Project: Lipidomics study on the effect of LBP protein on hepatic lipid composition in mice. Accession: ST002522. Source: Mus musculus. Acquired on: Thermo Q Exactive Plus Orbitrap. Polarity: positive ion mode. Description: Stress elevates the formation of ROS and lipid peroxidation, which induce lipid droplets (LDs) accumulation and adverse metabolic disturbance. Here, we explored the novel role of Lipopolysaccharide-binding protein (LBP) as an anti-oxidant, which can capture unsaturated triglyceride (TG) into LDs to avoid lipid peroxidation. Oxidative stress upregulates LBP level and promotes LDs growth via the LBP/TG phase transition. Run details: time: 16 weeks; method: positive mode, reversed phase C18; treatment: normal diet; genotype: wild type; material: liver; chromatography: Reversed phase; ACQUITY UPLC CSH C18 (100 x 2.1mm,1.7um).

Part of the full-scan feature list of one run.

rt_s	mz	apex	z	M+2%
768	616.5674	4.1e5	1	-
768	594.5854	2.6e5	-	-
768	880.7496	7.7e4	-	-
769	832.6683	5.5e5	1	-
769	810.6875	2.8e5	1	-
769	600.4719	5.7e4	-	-
770	815.7041	2.9e5	1	-
770	872.7742	1.7e5	-	-
770	434.8543	8.1e4	-	-
770	905.8394	7.1e4	-	-
772	876.8052	7.2e5	1	-
772	668.5993	6.8e5	1	14
772	874.7897	5.9e5	1	-
772	646.6172	4.5e5	1	-
772	897.7351	2.8e5	-	-
772	895.7192	2.5e5	-	-
772	902.8207	2.3e5	1	-
772	494.5321	2.1e5	-	-
772	848.7738	1.8e5	-	-
772	628.6053	1.6e5	-	-
772	900.8052	1.6e5	-	-
772	850.7896	1.6e5	1	-
772	824.6740	1.4e5	-	-
772	684.5731	8.0e4	-	-
772	315.2736	5.8e4	-	-
772	339.2545	5.6e4	-	-
773	806.6523	6.9e5	1	17
773	784.6702	4.0e5	1	-
775	789.6887	3.3e5	1	-
775	757.5998	1.3e5	1	-
776	642.5837	4.0e5	1	-
776	620.6015	2.3e5	-	-
776	602.5906	1.2e5	-	-
776	752.6441	9.5e4	1	-
776	858.7650	6.2e4	-	-
777	269.2274	4.2e5	1	-
777	827.7051	1.6e5	1	-
777	669.5474	1.5e5	-	-
777	522.4460	7.3e4	-	-
779	783.6154	8.1e4	-	-
779	778.6601	6.0e4	-	-
780	654.5704	6.0e4	-	-
782	852.8058	4.1e5	1	-
782	850.7899	3.9e5	-	-
782	824.7735	2.8e5	-	-
782	880.8363	2.7e5	1	-
782	833.7143	1.2e5	-	-
782	281.1396	5.6e4	-	-
783	891.6582	3.2e5	1	-
783	959.6454	1.2e5	-	-
783	584.4763	6.0e4	-	-
784	740.6442	1.6e5	1	-
786	745.5992	2.5e5	1	-
786	436.3444	5.8e4	-	-
787	788.5902	2.1e5	1	-
787	343.1555	9.5e4	-	-
787	339.9055	7.5e4	-	-
787	272.2232	5.9e4	-	-
787	246.9464	5.9e4	-	-
787	232.9091	5.7e4	-	-
788	269.2273	6.7e5	1	-
788	1295.3702	5.1e5	1	61
788	874.2691	5.0e5	1	62
788	873.2705	3.7e5	-	-
788	1294.3688	3.4e5	-	-
788	794.6906	3.1e5	1	-
788	208.0577	2.2e5	-	-
788	208.3078	1.9e5	-	-
788	208.5574	1.6e5	-	-
788	498.9037	1.0e5	-	-
788	836.7375	7.2e4	-	-
788	439.3441	6.1e4	-	-
788	313.2023	5.9e4	-	-
788	350.2558	5.6e4	-	-
788	214.2540	5.6e4	-	-
790	362.9278	2.0e5	-	-
790	424.8987	2.0e5	-	-
790	656.5861	8.9e4	-	-
790	312.8898	8.1e4	-	-
790	467.3752	8.0e4	-	-
790	832.6762	7.2e4	-	-
790	394.3547	6.8e4	-	-
790	1055.3045	6.5e4	1	-
790	368.8849	6.4e4	-	-
790	362.8547	6.2e4	-	-
790	287.1502	6.0e4	-	-
790	337.2384	5.7e4	-	-
791	876.8051	8.2e5	1	29
791	874.7893	8.0e5	-	-
791	787.5883	4.4e5	-	-
791	850.7897	2.1e5	-	-
791	544.4238	6.6e4	-	-
793	593.6011	8.0e4	-	-
793	615.5815	6.4e4	-	-
794	831.6723	1.1e5	-	-
794	482.8587	6.6e4	-	-
794	688.6251	6.0e4	-	-
795	797.6308	5.8e5	1	15
795	792.6754	3.9e5	1	-
795	624.6326	1.5e5	1	-
795	492.8866	9.6e4	2	-
795	820.7064	8.8e4	1	-
795	413.8869	5.9e4	-	-
795	237.1133	5.9e4	-	-
797	656.5997	2.9e5	1	-
797	634.6171	1.7e5	-	-
797	813.6045	1.6e5	1	-
798	595.6534	1.0e6	1	9
798	566.6011	7.1e5	-	-
798	567.5976	6.2e5	1	-
798	552.5856	4.4e5	1	-
798	546.5043	2.2e5	-	-
798	581.6370	7.9e4	-	-
801	608.6013	1.4e5	-	-
802	630.5841	2.2e5	1	-
802	430.8420	6.4e4	-	-
805	881.7616	4.7e5	1	28
805	879.7458	3.6e5	1	-
805	820.6678	2.6e5	-	-
805	878.8173	2.2e5	-	-
805	904.8358	1.8e5	-	-
805	798.6856	1.3e5	-	-
805	881.8380	1.1e5	-	-
805	858.7653	1.1e5	-	-
805	829.7296	9.8e4	-	-
805	885.7918	9.6e4	-	-
805	773.3598	7.9e4	-	-
806	803.7045	8.2e4	-	-
808	851.7940	8.0e4	-	-
809	876.8056	6.3e5	1	-
809	874.7897	5.0e5	-	-
809	897.7340	3.5e5	-	-
809	895.7185	2.7e5	-	-
809	902.8205	2.1e5	-	-
809	848.7739	1.5e5	-	-
809	900.8053	1.4e5	-	-
809	579.5377	7.2e4	-	-
810	749.5521	2.4e5	-	-
810	635.5048	2.1e5	1	-
810	744.5965	1.6e5	1	-
810	269.2273	1.2e5	-	-
810	687.5181	8.8e4	1	-
812	619.5308	8.0e5	1	8
812	283.1552	6.7e4	-	-
813	773.2780	8.7e4	-	-
813	879.8215	7.9e4	-	-
815	905.6741	8.3e5	1	15
815	645.5467	6.5e5	1	-
815	973.6625	2.8e5	1	-
815	853.6604	2.0e5	-	-
815	661.5201	2.0e5	-	-
815	915.6283	1.7e5	1	-
815	899.6565	1.7e5	1	-
815	895.6449	1.6e5	1	58
815	838.1881	1.6e5	-	-
815	203.9227	1.5e5	-	-
815	1041.6499	1.5e5	1	-
815	967.6462	1.3e5	1	-
815	671.5631	1.3e5	-	-
815	935.6545	1.2e5	-	-
815	957.6368	1.1e5	-	-
815	922.6630	1.0e5	-	-
815	1035.6329	9.1e4	-	-
815	203.9289	8.3e4	-	-
815	983.6170	8.2e4	-	-
815	204.1736	8.1e4	-	-
815	1051.6043	7.9e4	-	-
815	963.6333	7.8e4	-	-
815	914.6244	6.0e4	-	-
816	640.5909	1.3e5	-	-
816	811.6465	1.0e5	1	-
817	455.3389	5.7e4	-	-
824	870.6998	7.9e4	-	-
826	304.8958	3.7e5	-	-
826	1368.3906	2.3e5	1	-
828	686.5891	4.4e5	1	-
828	749.7536	1.6e5	-	-
828	735.7375	1.4e5	-	-
828	692.6695	1.2e5	-	-
830	799.6467	8.6e4	-	-
831	522.5636	5.0e5	1	-
831	369.3008	5.6e4	-	-
832	660.5731	3.8e5	1	-
832	723.7382	1.4e5	-	-
832	277.1811	5.9e4	-	-
832	370.8305	5.7e4	-	-
834	829.7203	3.8e5	1	17
834	851.7002	1.2e5	-	-
834	355.2496	7.7e4	-	-
834	508.8596	7.3e4	-	-
834	339.2180	5.8e4	-	-
834	230.2490	5.6e4	-	-
835	948.2887	9.4e5	1	68
835	947.2902	6.5e5	-	-
835	812.7002	3.1e5	1	-
835	226.5622	1.9e5	-	-
835	430.9159	1.9e5	-	-
835	226.8123	1.7e5	-	-
835	440.8712	1.7e5	-	-
835	372.8834	1.6e5	-	-
